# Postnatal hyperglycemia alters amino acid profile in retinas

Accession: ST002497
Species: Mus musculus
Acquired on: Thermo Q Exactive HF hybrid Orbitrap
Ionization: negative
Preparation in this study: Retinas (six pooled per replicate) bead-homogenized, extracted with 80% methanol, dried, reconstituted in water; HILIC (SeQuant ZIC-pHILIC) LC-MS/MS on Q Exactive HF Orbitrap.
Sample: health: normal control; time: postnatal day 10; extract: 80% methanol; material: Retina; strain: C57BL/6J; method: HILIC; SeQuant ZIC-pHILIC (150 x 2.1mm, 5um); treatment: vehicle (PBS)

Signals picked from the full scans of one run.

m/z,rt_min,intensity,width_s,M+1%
235.1696,3.70,2.0e4,199,-
93.0177,3.72,5.6e4,29,-
74.9895,3.76,4.7e4,131,-
165.9404,3.78,1.9e4,15,-
135.0664,3.81,5.7e4,29,-
185.0822,3.81,3.2e4,20,-
91.0365,3.81,2.4e4,33,-
115.0500,3.81,1.9e4,23,-
188.0932,3.81,1.8e4,12,-
118.0398,3.83,1.6e5,97,-
106.0593,3.83,7.2e4,35,-
164.0818,3.83,4.7e4,99,-
106.0206,3.83,3.5e4,16,-
176.0818,3.83,2.7e4,13,-
220.0277,3.87,4.5e4,38,-
188.9853,3.94,7.8e4,12,-
139.0058,3.94,3.5e4,15,-
132.8666,3.94,3.1e4,25,-
194.8676,3.96,2.8e4,12,-
116.9332,3.99,1.1e5,18,-
107.9329,3.99,5.9e4,19,-
204.1232,3.99,2.5e4,28,-
105.9348,4.01,1.4e5,19,-
196.8659,4.01,2.5e4,15,-
205.8316,4.01,1.8e4,12,-
152.0375,4.03,6.3e4,23,9
180.0148,4.03,3.8e4,26,-
220.9354,4.03,1.9e4,113,-
98.9479,4.06,6.7e4,9,-
209.0447,4.06,2.0e4,46,-
100.9449,4.06,1.8e4,9,-
296.0818,4.10,6.1e4,27,17
121.0283,4.13,1.5e5,8,-
154.9974,4.13,4.1e4,15,-
258.9205,4.13,2.0e4,108,-
185.0823,4.15,3.8e4,17,-
143.0351,4.15,2.3e4,19,-
179.0564,4.15,1.7e4,20,-
131.0201,4.17,3.5e4,31,-
132.0477,4.17,1.8e4,27,-
